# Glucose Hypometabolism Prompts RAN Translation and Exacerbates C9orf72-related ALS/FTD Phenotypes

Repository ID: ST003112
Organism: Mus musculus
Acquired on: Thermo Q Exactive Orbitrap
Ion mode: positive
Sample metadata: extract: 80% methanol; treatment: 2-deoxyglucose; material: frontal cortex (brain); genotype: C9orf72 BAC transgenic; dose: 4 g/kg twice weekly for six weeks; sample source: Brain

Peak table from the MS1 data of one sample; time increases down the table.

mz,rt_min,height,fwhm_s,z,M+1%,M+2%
428.035,14.32,4.4e4,36,-,-,-
388.341,14.35,4.1e5,460,1,28,-
349.061,14.35,1.6e5,19,-,-,-
391.283,14.35,1.3e5,355,-,-,-
199.180,14.35,9.9e4,305,-,-,-
331.001,14.35,7.5e4,354,-,-,-
198.168,14.35,6.1e4,364,-,-,-
465.218,14.35,5.9e4,10,-,-,-
257.148,14.35,5.6e4,59,-,-,-
567.176,14.35,5.3e4,9,-,-,-
355.018,14.39,4.4e5,13,1,8,-
372.044,14.39,1.5e5,13,-,-,-
245.076,14.39,1.0e5,20,-,-,-
250.050,14.39,5.3e4,26,-,-,-
152.099,14.39,4.2e4,258,-,-,-
263.086,14.41,4.6e5,19,-,-,-
376.999,14.41,5.4e4,10,-,-,-
121.076,14.43,4.1e4,123,-,-,-
183.110,14.45,7.6e4,15,-,-,-
372.215,14.45,6.2e4,15,-,-,-
218.149,14.47,1.4e5,16,-,-,-
779.608,14.47,5.1e4,6,-,-,-
162.125,14.49,1.1e5,15,-,-,-
72.081,14.49,9.7e4,39,-,-,-
291.081,14.51,1.1e5,12,-,-,-
249.071,14.54,2.1e5,14,1,9,-
313.063,14.54,5.6e4,13,-,-,-
290.268,14.56,4.4e4,350,-,-,-
308.019,14.60,7.5e4,13,-,-,-
606.083,14.69,1.9e5,14,1,20,-
164.920,14.69,3.9e4,16,-,-,-
142.938,14.71,7.6e4,14,-,-,-
166.049,14.71,6.3e4,244,-,-,-
466.012,14.71,6.3e4,20,-,-,-
714.725,14.71,4.9e4,12,-,-,-
122.027,14.71,4.8e4,21,-,-,-
714.892,14.71,4.4e4,10,-,-,-
714.809,14.71,4.0e4,48,-,-,-
194.048,14.73,2.2e5,10,-,-,-
183.965,14.73,7.3e4,13,-,-,-
355.056,14.73,5.1e4,13,-,-,-
117.066,14.73,4.8e4,350,-,-,-
714.642,14.75,4.7e4,10,-,-,-
360.011,14.77,8.5e4,14,-,-,-
779.518,14.77,5.3e4,5,-,-,-
133.080,14.84,2.0e5,17,1,15,-
248.076,14.86,1.4e5,11,-,-,-
270.058,14.86,1.1e5,11,-,-,-
295.059,14.88,4.4e4,11,-,-,-
174.123,14.91,6.9e4,17,-,-,-
126.102,14.91,4.8e4,276,-,-,-
742.200,14.95,6.5e4,13,-,-,-
714.641,14.95,5.2e4,18,-,-,-
325.159,14.95,4.6e4,17,-,-,-
371.603,14.95,4.2e4,12,-,-,-
147.105,14.97,5.8e4,18,-,-,-
119.089,15.04,9.1e4,356,-,-,-
246.155,15.04,7.8e4,16,-,-,-
779.698,15.04,4.6e4,10,-,-,-
147.117,15.06,8.2e4,17,-,-,-
270.147,15.06,5.0e4,31,-,-,-
129.102,15.08,2.2e5,19,-,-,-
74.071,15.08,7.9e4,45,-,-,-
92.070,15.08,5.9e4,173,-,-,-
157.080,15.08,5.2e4,35,-,-,-
527.032,15.08,4.5e4,17,-,-,-
779.426,15.08,4.0e4,27,-,-,-
358.199,15.10,4.1e5,14,1,14,4
100.112,15.10,8.2e4,357,-,-,-
191.076,15.12,1.7e5,14,-,-,-
84.081,15.12,1.5e5,26,-,-,-
152.070,15.12,1.3e5,356,-,-,-
169.094,15.12,1.2e5,15,-,-,-
135.055,15.12,5.2e4,345,-,-,-
147.107,15.14,1.2e5,14,-,-,-
147.120,15.14,4.6e4,18,-,-,-
147.106,15.17,1.3e5,15,-,-,-
360.068,15.17,1.1e5,13,-,-,-
406.145,15.23,5.8e4,19,-,-,-
234.076,15.27,4.9e5,42,1,7,5
306.074,15.27,1.1e5,11,-,-,-
113.090,15.27,5.2e4,256,-,-,-
250.050,15.27,5.1e4,41,-,-,-
215.015,15.34,3.8e5,11,1,8,-
236.997,15.34,2.3e5,20,1,8,-
74.096,15.40,5.0e5,194,-,-,-
200.022,15.40,7.6e4,251,-,-,-
424.101,15.46,1.7e5,14,1,18,-
124.075,15.46,9.1e4,366,-,-,-
172.096,15.46,4.9e4,354,-,-,-
131.162,15.48,1.6e5,454,-,-,-
143.081,15.48,7.3e4,301,-,-,-
253.179,15.48,7.1e4,351,-,-,-
157.097,15.48,5.3e4,354,-,-,-
164.070,15.48,4.0e4,326,-,-,-
175.105,15.50,1.1e5,18,-,-,-
140.001,15.50,6.3e4,267,-,-,-
122.076,15.53,1.3e5,24,-,-,-
113.107,15.53,8.5e4,299,-,-,-
184.096,15.53,7.1e4,277,-,-,-
